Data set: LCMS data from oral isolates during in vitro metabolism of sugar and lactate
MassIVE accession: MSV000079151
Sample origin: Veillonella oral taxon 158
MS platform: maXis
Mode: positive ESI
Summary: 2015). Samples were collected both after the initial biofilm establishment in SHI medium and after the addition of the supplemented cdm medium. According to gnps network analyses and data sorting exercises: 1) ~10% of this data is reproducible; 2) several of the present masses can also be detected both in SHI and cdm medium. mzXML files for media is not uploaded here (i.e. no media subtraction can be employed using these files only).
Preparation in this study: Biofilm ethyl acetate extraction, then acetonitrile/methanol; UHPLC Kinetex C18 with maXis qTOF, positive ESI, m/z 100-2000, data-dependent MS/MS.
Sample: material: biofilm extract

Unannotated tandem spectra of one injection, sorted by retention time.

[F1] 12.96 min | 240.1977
[107.0853] 8
[124.9946] 9
[125.0969] 13
[152.1066] 11
[180.1668] 12
[181.1602] 16
[199.1238] 7
[238.1527] 11
[240.1988] 100

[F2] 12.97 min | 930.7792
[172.1169] 12
[518.0983] 11
[522.6034] 100
[523.6095] 45
[524.6087] 18
[666.4880] 18
[666.5237] 10
[725.5768] 8
[793.5468] 10
[928.6395] 8

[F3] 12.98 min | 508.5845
[90.9741] 6
[150.1266] 6
[172.1154] 6
[256.2967] 10
[302.1421] 13
[471.1064] 12
[505.4374] 7
[506.2319] 38
[506.4436] 9
[508.5793] 100

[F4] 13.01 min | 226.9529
[99.9652] 83
[114.9587] 96
[142.9931] 83
[143.9585] 84
[145.9545] 68
[156.1378] 39
[165.1573] 75
[184.2070] 87
[225.1381] 100
[225.1948] 78

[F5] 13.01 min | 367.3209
[147.1205] 3
[184.0801] 4
[243.9240] 4
[260.1234] 4
[264.2644] 5
[345.2576] 4
[365.1337] 6
[365.2846] 6
[365.3078] 5
[367.3174] 100

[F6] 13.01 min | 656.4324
[120.9665] 19
[158.9631] 18
[164.0094] 28
[173.0776] 19
[240.2639] 11
[282.2607] 13
[620.4028] 17
[635.0931] 11
[654.4340] 39
[656.4235] 100

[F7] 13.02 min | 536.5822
[150.1235] 14
[190.0876] 11
[256.2637] 13
[270.3195] 10
[282.2875] 9
[284.2929] 17
[299.3501] 11
[364.3023] 10
[534.6517] 11
[536.5784] 100

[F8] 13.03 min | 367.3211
[105.0689] 3
[163.1582] 4
[173.1340] 4
[259.0461] 3
[301.1606] 3
[324.2897] 3
[329.2461] 3
[349.2852] 3
[365.1376] 5
[367.3177] 100

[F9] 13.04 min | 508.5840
[116.0530] 24
[172.1158] 99
[173.1176] 37
[174.1136] 20
[254.2954] 15
[256.3019] 15
[465.3450] 14
[506.4596] 21
[507.0660] 15
[508.5812] 100

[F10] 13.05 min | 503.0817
[116.0533] 19
[118.0473] 4
[172.1156] 100
[173.1191] 11
[174.1106] 6
[503.0764] 14

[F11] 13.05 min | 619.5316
[323.2565] 13
[393.9738] 9
[455.9826] 5
[477.9931] 7
[540.0034] 12
[558.0140] 7
[616.5669] 6
[617.5130] 15
[617.5695] 7
[619.5284] 100

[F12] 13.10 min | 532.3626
[165.0882] 3
[200.9506] 3
[323.2010] 3
[368.3476] 3
[451.8629] 4
[462.3555] 4
[530.3009] 3
[530.4294] 4
[530.4758] 6
[532.3583] 100

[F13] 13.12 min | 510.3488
[172.1130] 5
[372.9643] 3
[471.1105] 3
[479.5045] 3
[489.7739] 4
[495.3126] 3
[499.8540] 4
[508.4805] 4
[508.5817] 95
[510.3455] 100

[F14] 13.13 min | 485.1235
[116.0538] 29
[129.1451] 16
[150.1289] 17
[282.2758] 24
[397.1663] 17
[445.2662] 20
[482.5504] 16
[482.8835] 18
[483.3653] 23
[485.1194] 100

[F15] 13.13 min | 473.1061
[116.0523] 53
[118.0498] 20
[135.0031] 20
[172.1149] 76
[200.9530] 24
[250.9991] 12
[471.1044] 100
[471.2455] 43
[471.3257] 15
[473.1024] 84

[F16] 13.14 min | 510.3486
[172.1125] 5
[270.3155] 6
[471.1076] 4
[479.6790] 4
[507.1829] 4
[508.1826] 4
[508.3911] 7
[508.4871] 6
[508.5807] 91
[510.3429] 100

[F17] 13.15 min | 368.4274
[107.9670] 7
[169.1971] 7
[171.1182] 6
[301.2158] 6
[325.3333] 6
[326.1631] 6
[327.2206] 6
[328.2330] 6
[329.2361] 8
[368.4250] 100

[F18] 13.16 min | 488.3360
[145.0639] 4
[352.8999] 6
[372.9148] 5
[411.3554] 5
[421.8312] 5
[445.2865] 6
[449.2989] 5
[486.4038] 13
[486.5136] 6
[488.3314] 100

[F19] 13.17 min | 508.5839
[134.9995] 4
[164.1512] 4
[247.2394] 4
[256.3047] 8
[279.0027] 5
[306.1512] 4
[316.2868] 4
[462.3600] 4
[506.4673] 5
[508.5809] 100

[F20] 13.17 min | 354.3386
[90.9741] 11
[98.0976] 12
[109.1033] 14
[125.0051] 12
[151.1354] 12
[158.9666] 13
[169.1041] 11
[313.2887] 11
[331.3042] 15
[354.3353] 100

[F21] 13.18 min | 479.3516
[131.0885] 16
[254.2575] 13
[326.8861] 12
[439.1299] 27
[441.3071] 14
[459.3395] 11
[476.3273] 15
[476.4184] 13
[477.3283] 95
[479.3517] 100

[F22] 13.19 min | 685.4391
[150.1293] 14
[184.0746] 6
[202.9925] 6
[217.1048] 10
[297.0029] 6
[639.4092] 6
[682.4473] 16
[683.4482] 8
[683.5474] 6
[685.4347] 100

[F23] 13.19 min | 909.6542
[172.1185] 9
[174.1566] 5
[226.9543] 7
[235.1429] 5
[245.0994] 5
[378.8758] 5
[495.5633] 5
[518.5715] 5
[907.6438] 6
[909.6481] 100

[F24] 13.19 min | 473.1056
[116.0514] 18
[128.1442] 10
[172.1141] 60
[173.1181] 16
[200.9522] 25
[270.9788] 10
[310.3122] 20
[471.1074] 100
[471.3711] 15
[473.1017] 99

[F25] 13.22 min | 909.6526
[155.1570] 10
[286.9576] 10
[452.5101] 11
[485.1126] 12
[522.5989] 16
[617.5266] 12
[725.7068] 11
[773.5365] 12
[837.6655] 18
[909.6493] 100

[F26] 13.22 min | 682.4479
[150.1273] 36
[164.0118] 45
[403.7375] 30
[446.2144] 67
[519.4464] 65
[617.5179] 38
[680.4341] 32
[680.5693] 32
[680.9354] 28
[682.4406] 100

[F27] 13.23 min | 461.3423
[177.1556] 11
[209.2094] 12
[359.1953] 15
[393.2970] 90
[394.2998] 13
[395.2945] 15
[418.3187] 14
[433.7925] 12
[459.3213] 16
[461.3380] 100

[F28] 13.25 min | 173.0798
[121.0768] 7
[143.0739] 5
[158.0960] 5
[159.0910] 8
[160.1026] 10
[173.0782] 100

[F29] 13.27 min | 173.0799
[119.0553] 5
[134.0973] 6
[144.0683] 5
[173.0779] 100

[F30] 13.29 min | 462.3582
[184.0691] 3
[200.9464] 4
[319.1100] 3
[319.2487] 3
[393.2968] 5
[456.3708] 3
[459.3120] 4
[460.3403] 4
[460.3851] 3
[462.3552] 100

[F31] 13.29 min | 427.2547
[164.9844] 13
[178.9988] 17
[179.9971] 12
[180.9832] 12
[196.9778] 13
[197.0106] 17
[210.9880] 10
[213.0072] 22
[226.9523] 12
[427.2515] 100

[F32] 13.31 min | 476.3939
[135.0050] 7
[172.1180] 15
[173.0840] 8
[206.1434] 7
[310.3106] 20
[312.3221] 9
[473.0954] 7
[474.1038] 15
[474.4054] 7
[476.3899] 100

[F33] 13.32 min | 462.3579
[134.0972] 14
[150.1256] 100
[158.9655] 15
[172.1166] 13
[200.9500] 15
[238.1491] 13
[255.9354] 18
[265.9621] 14
[445.3291] 23
[460.3985] 23

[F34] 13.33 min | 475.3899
[172.1179] 24
[173.1186] 19
[270.0269] 11
[270.9724] 15
[288.0321] 10
[433.3553] 10
[472.4874] 12
[473.1028] 100
[473.2422] 16
[475.3838] 99

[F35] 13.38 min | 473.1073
[116.0533] 21
[128.1427] 5
[129.1453] 5
[172.1151] 48
[429.1347] 7
[431.3356] 6
[471.1054] 100
[471.2526] 10
[471.3178] 6
[473.1035] 85

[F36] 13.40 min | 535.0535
[116.0529] 20
[172.1161] 42
[173.1176] 7
[282.2799] 13
[284.2933] 5
[300.2893] 6
[471.1058] 100
[472.1070] 21
[473.1021] 51
[474.1030] 11

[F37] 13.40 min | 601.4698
[116.0547] 4
[136.1108] 3
[172.1156] 5
[236.0610] 8
[237.0645] 3
[336.9246] 3
[511.3721] 3
[598.5353] 6
[599.4861] 5
[601.4661] 100

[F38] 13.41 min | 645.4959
[150.1275] 43
[172.1194] 13
[200.2033] 22
[507.4423] 44
[508.4460] 13
[642.4335] 13
[643.4390] 24
[643.5225] 12
[643.5616] 25
[645.4910] 100

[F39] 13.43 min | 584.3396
[150.1271] 11
[156.1405] 15
[268.0815] 16
[282.2769] 15
[284.2964] 15
[395.2115] 11
[455.1873] 13
[538.5175] 10
[582.5987] 13
[584.3329] 100

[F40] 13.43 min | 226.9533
[99.9691] 73
[114.9566] 65
[128.1429] 77
[143.9561] 67
[145.9544] 75
[158.9620] 100
[167.1402] 67
[184.2076] 85
[184.9829] 83
[211.1235] 63

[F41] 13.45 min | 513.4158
[235.0331] 2
[239.9648] 2
[243.9396] 2
[257.2714] 2
[283.2672] 4
[302.9765] 2
[510.2781] 2
[510.5142] 2
[510.5891] 5
[513.4130] 100

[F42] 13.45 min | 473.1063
[116.0534] 17
[172.1155] 40
[173.1180] 8
[270.9757] 12
[288.0342] 5
[308.2963] 5
[470.3874] 17
[471.1066] 100
[471.3875] 7
[473.1018] 62

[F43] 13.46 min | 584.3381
[150.1259] 37
[175.0350] 31
[282.2775] 67
[283.2829] 42
[284.2949] 100
[285.2977] 39
[447.9005] 43
[538.5162] 56
[582.3975] 29
[584.3409] 47

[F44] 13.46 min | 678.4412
[150.1268] 16
[184.0717] 21
[200.9599] 15
[217.1039] 14
[463.3003] 23
[464.3021] 17
[507.2599] 17
[675.5425] 16
[676.6917] 15
[678.4340] 100

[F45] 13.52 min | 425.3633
[109.1012] 9
[113.0696] 9
[129.1498] 9
[159.1137] 10
[252.8694] 9
[270.0179] 9
[270.9645] 10
[288.0309] 20
[406.3614] 9
[425.3583] 100

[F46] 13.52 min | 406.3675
[116.0539] 3
[135.0057] 3
[156.0782] 3
[167.0657] 3
[184.0725] 7
[200.9564] 3
[265.2684] 3
[270.9730] 3
[346.3383] 3
[406.3641] 100

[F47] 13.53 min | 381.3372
[95.0836] 11
[111.9656] 12
[129.9841] 12
[144.0923] 11
[187.1031] 11
[340.3533] 10
[341.2461] 13
[367.3545] 25
[379.3059] 17
[381.3326] 100

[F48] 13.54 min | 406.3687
[135.0060] 9
[152.0150] 5
[161.1310] 5
[184.0719] 5
[214.9918] 5
[270.9774] 5
[350.2978] 5
[362.3300] 5
[363.3472] 5
[406.3651] 100

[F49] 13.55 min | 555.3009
[150.1268] 18
[349.1451] 14
[352.8902] 17
[420.8904] 20
[552.2372] 15
[552.6307] 13
[553.2496] 13
[553.3773] 14
[553.4543] 14
[555.2979] 100

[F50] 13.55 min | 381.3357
[156.1379] 9
[158.9607] 9
[163.1481] 8
[201.1708] 11
[203.1402] 9
[246.1454] 12
[366.3757] 15
[367.3554] 9
[371.3254] 12
[381.3340] 100

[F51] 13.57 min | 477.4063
[135.0010] 5
[172.1142] 4
[228.2325] 3
[256.2601] 4
[270.9750] 3
[282.2800] 7
[475.1004] 12
[475.3236] 4
[475.3811] 9
[477.4027] 100

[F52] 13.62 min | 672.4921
[123.1152] 13
[136.1100] 10
[150.1273] 17
[217.1076] 14
[228.2321] 100
[229.2365] 34
[230.2354] 10
[246.2406] 10
[533.4582] 20
[672.4855] 99

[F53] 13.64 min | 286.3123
[215.0061] 13
[218.9178] 12
[218.9990] 12
[261.1385] 11
[268.3041] 14
[272.1284] 11
[284.1058] 13
[284.2924] 16
[284.6898] 12
[286.3110] 100

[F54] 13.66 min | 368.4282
[150.1241] 9
[164.9910] 8
[173.0998] 9
[218.9167] 8
[284.2964] 8
[335.3453] 8
[353.2126] 8
[366.2269] 9
[366.3720] 14
[368.4252] 100

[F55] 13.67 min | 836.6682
[150.1288] 38
[173.0768] 28
[200.9505] 26
[217.0983] 26
[226.9492] 41
[564.7258] 23
[702.8619] 28
[833.5055] 33
[833.5769] 24
[836.6595] 100

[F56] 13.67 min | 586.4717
[150.1255] 49
[172.1231] 24
[284.2975] 62
[285.2956] 27
[583.4901] 21
[584.4146] 26
[584.4650] 19
[584.4822] 32
[584.7736] 22
[586.4638] 100

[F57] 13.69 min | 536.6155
[150.1279] 63
[226.8734] 42
[238.2477] 51
[240.2682] 40
[256.2746] 44
[469.3356] 59
[520.5406] 46
[533.3904] 100
[533.4937] 49
[534.3807] 43

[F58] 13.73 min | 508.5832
[256.2642] 8
[256.3015] 5
[284.2892] 7
[285.2977] 3
[441.2967] 6
[442.3015] 3
[443.3201] 3
[469.2349] 3
[506.4710] 7
[508.5798] 100

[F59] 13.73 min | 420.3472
[121.0287] 10
[122.0577] 12
[123.1175] 12
[149.0228] 100
[205.1989] 11
[216.9283] 21
[226.9503] 16
[262.2463] 10
[285.2276] 10
[420.3446] 73

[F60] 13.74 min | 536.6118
[203.0898] 19
[256.2621] 20
[264.2675] 100
[282.2770] 16
[284.2922] 16
[309.2802] 19
[520.5081] 54
[521.5139] 18
[534.5054] 20
[536.6063] 54

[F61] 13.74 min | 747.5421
[150.1260] 20
[224.0078] 15
[359.3094] 16
[679.5474] 100
[680.4202] 18
[680.5500] 58
[681.5593] 19
[683.5706] 17
[707.4188] 15
[745.6179] 21

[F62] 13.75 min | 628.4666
[150.1272] 82
[184.2044] 96
[185.2092] 33
[326.2864] 55
[427.2465] 31
[560.4997] 100
[561.5067] 43
[596.4586] 21
[625.4145] 23
[626.5700] 36

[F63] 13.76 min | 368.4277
[100.0726] 9
[109.1053] 9
[130.1263] 9
[217.1066] 12
[256.2700] 10
[284.2952] 29
[285.3055] 9
[366.1483] 9
[366.3736] 23
[368.4246] 100

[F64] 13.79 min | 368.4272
[158.9580] 11
[161.0777] 12
[184.8854] 12
[199.9333] 11
[233.9084] 10
[284.3055] 16
[303.0872] 13
[366.1544] 12
[366.3709] 12
[368.4232] 100

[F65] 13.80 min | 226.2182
[116.9668] 9
[119.0726] 9
[128.1407] 10
[142.1566] 11
[158.9632] 10
[161.8947] 6
[167.1814] 10
[184.2070] 8
[224.0733] 7
[226.2164] 100

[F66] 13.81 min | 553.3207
[196.1161] 11
[298.3413] 7
[299.3476] 9
[508.5464] 22
[550.4247] 13
[550.6285] 81
[551.3563] 7
[551.5460] 7
[551.6288] 33
[553.3178] 100

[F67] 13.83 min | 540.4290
[121.0143] 27
[212.1455] 17
[240.2699] 20
[264.2681] 23
[270.9763] 21
[336.9203] 38
[520.5084] 26
[538.3755] 21
[538.5140] 23
[540.4250] 100

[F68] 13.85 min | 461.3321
[150.0358] 13
[167.9929] 29
[177.0473] 52
[178.0516] 7
[195.0587] 100
[196.0607] 7
[311.2934] 6
[443.3093] 8
[459.3196] 7
[459.4727] 6

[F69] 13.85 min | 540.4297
[238.2517] 17
[240.2669] 13
[252.2634] 11
[256.2650] 13
[264.2754] 12
[282.2806] 10
[336.9272] 13
[538.3690] 21
[538.5305] 24
[540.4263] 100

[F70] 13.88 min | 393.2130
[129.9877] 10
[149.0286] 10
[186.0833] 10
[200.9559] 13
[204.0826] 10
[238.9820] 10
[255.9353] 10
[332.0113] 10
[391.1957] 13
[393.2083] 100

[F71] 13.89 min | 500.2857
[226.9516] 14
[310.3083] 13
[311.3117] 5
[457.3378] 7
[461.3401] 15
[462.3384] 6
[496.5755] 6
[497.5796] 7
[498.4105] 5
[500.2808] 100

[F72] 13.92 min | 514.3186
[184.8965] 8
[226.9522] 13
[282.2817] 11
[470.3494] 9
[471.3644] 10
[473.3669] 9
[511.3909] 9
[511.6003] 8
[512.5052] 15
[514.3132] 100

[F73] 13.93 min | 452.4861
[125.0952] 9
[225.0874] 8
[228.2333] 27
[242.2826] 8
[393.2262] 10
[414.1329] 7
[424.3655] 11
[450.4077] 7
[450.4596] 6
[452.4832] 100

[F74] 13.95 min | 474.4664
[135.0024] 21
[172.1131] 12
[173.1182] 16
[270.9775] 49
[296.2423] 14
[310.3096] 100
[311.3134] 24
[431.3215] 20
[472.4023] 33
[474.4656] 48

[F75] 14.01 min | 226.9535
[97.0988] 57
[109.0991] 55
[116.9648] 50
[118.9620] 45
[128.1408] 96
[158.9683] 100
[166.1641] 47
[172.1091] 48
[208.1675] 60
[212.1213] 45

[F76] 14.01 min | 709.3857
[116.0518] 13
[150.1269] 100
[167.9776] 12
[217.1107] 12
[399.1087] 11
[707.4749] 25
[707.4943] 14
[707.5072] 22
[707.5807] 13
[709.3760] 14

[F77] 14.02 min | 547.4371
[120.0585] 23
[150.1254] 78
[198.0974] 19
[282.3078] 19
[320.2385] 18
[478.4119] 20
[508.5494] 25
[545.3670] 28
[545.4846] 47
[547.4305] 100

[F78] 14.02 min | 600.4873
[150.1291] 41
[284.2969] 37
[285.2986] 33
[557.5061] 19
[597.4704] 22
[597.4869] 18
[598.4585] 37
[598.4955] 31
[598.5130] 36
[600.4801] 100

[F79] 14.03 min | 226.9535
[97.1028] 68
[124.1089] 67
[158.0937] 91
[158.9601] 100
[181.1729] 98
[183.0879] 70
[209.1176] 84
[210.1203] 94
[211.1295] 80
[225.1353] 68

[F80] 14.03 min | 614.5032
[150.1281] 16
[310.3149] 7
[311.3266] 10
[312.3244] 91
[313.3316] 21
[314.3234] 8
[567.5534] 10
[611.4472] 11
[612.5505] 7
[614.4973] 100

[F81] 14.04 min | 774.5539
[150.1267] 59
[226.9471] 23
[256.2621] 100
[257.2690] 16
[499.8993] 17
[744.0289] 18
[771.5945] 22
[771.6955] 18
[772.6793] 19
[774.5529] 31

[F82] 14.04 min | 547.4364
[109.1033] 15
[121.1032] 16
[150.1277] 27
[177.1267] 15
[252.1105] 15
[339.1393] 17
[544.5054] 30
[545.3578] 21
[545.5906] 18
[547.4308] 100

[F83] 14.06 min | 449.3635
[152.0224] 8
[167.9955] 8
[172.1116] 9
[226.9536] 20
[282.2810] 9
[380.6990] 8
[409.0055] 10
[447.3297] 13
[447.3591] 14
[449.3590] 100

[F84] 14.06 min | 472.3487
[115.0783] 11
[135.0023] 22
[169.0860] 10
[257.1499] 13
[259.1624] 100
[260.1694] 27
[270.9795] 15
[431.3302] 13
[469.3715] 14
[472.3469] 42

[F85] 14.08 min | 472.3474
[116.0517] 68
[225.9420] 42
[259.1650] 63
[265.9614] 78
[270.9752] 100
[431.3251] 53
[469.3617] 47
[470.2670] 46
[470.3757] 63
[470.4571] 69

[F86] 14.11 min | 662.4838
[150.1273] 45
[200.2015] 29
[217.1053] 16
[284.2942] 80
[521.4556] 20
[522.4656] 23
[659.4709] 54
[660.4800] 100
[660.6478] 24
[662.4861] 33

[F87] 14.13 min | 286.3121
[137.1010] 14
[176.0611] 9
[216.9224] 10
[217.0778] 14
[239.1455] 9
[268.2965] 14
[274.1224] 8
[284.2907] 15
[284.3281] 10
[286.3096] 100

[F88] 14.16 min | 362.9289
[90.9762] 10
[150.1270] 10
[158.9645] 100
[161.0151] 13
[226.9527] 39
[227.9545] 12
[228.0566] 11
[301.2961] 11
[361.2041] 20
[361.2860] 10

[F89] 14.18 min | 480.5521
[116.0583] 17
[164.9223] 19
[240.2292] 17
[310.3106] 24
[312.2966] 17
[441.3181] 33
[477.4150] 40
[478.3411] 20
[478.4409] 32
[480.5475] 100

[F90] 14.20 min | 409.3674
[95.0855] 7
[162.0544] 7
[166.1538] 7
[175.1510] 7
[198.2179] 6
[351.3155] 7
[365.3214] 7
[406.3535] 7
[407.3339] 15
[409.3647] 100

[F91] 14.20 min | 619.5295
[150.1257] 35
[312.3250] 74
[314.3292] 28
[393.9639] 29
[475.9897] 28
[477.9870] 32
[540.0028] 43
[616.5024] 100
[617.4750] 41
[617.5725] 36

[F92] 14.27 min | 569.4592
[150.1280] 74
[180.9692] 17
[294.9428] 18
[362.9217] 42
[366.1355] 16
[430.9088] 20
[550.4307] 17
[566.5634] 19
[566.7897] 16
[569.4531] 100

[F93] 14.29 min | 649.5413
[150.1282] 34
[256.2643] 33
[257.2687] 16
[265.2516] 14
[646.5609] 16
[646.5990] 18
[646.6285] 21
[647.4503] 19
[647.5174] 15
[649.5396] 100

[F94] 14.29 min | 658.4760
[136.1145] 25
[150.1269] 69
[172.1168] 31
[200.2027] 100
[284.2978] 40
[473.1036] 22
[610.5762] 19
[655.5826] 25
[656.4694] 20
[658.4683] 88

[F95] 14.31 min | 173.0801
[106.0670] 4
[118.0674] 4
[135.1040] 4
[145.0810] 3
[146.1015] 3
[159.0940] 4
[160.1072] 4
[173.0789] 100

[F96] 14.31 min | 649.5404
[150.1276] 100
[151.1332] 37
[256.2646] 40
[257.2703] 21
[282.2850] 15
[646.4836] 16
[646.6238] 31
[647.4531] 58
[647.5081] 17
[649.5359] 84

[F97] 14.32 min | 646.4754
[150.1276] 100
[151.1291] 14
[256.2615] 16
[359.2155] 14
[626.5870] 9
[643.5117] 8
[643.5912] 7
[644.5269] 10
[644.6109] 22
[646.4705] 29

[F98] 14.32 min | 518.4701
[212.1060] 32
[226.9557] 28
[270.9815] 26
[310.3099] 100
[311.3180] 41
[515.3422] 31
[516.3625] 44
[516.4549] 37
[516.4984] 52
[518.4747] 79

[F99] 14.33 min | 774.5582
[150.1286] 47
[158.9634] 40
[226.9561] 33
[256.2640] 100
[257.2686] 28
[735.6014] 18
[771.6713] 15
[772.6212] 14
[772.6893] 16
[774.5536] 65

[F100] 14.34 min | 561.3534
[150.1271] 100
[256.2632] 37
[310.3132] 67
[372.2329] 42
[558.4301] 36
[558.5593] 70
[559.3773] 56
[559.4935] 36
[559.5546] 64
[561.3541] 73
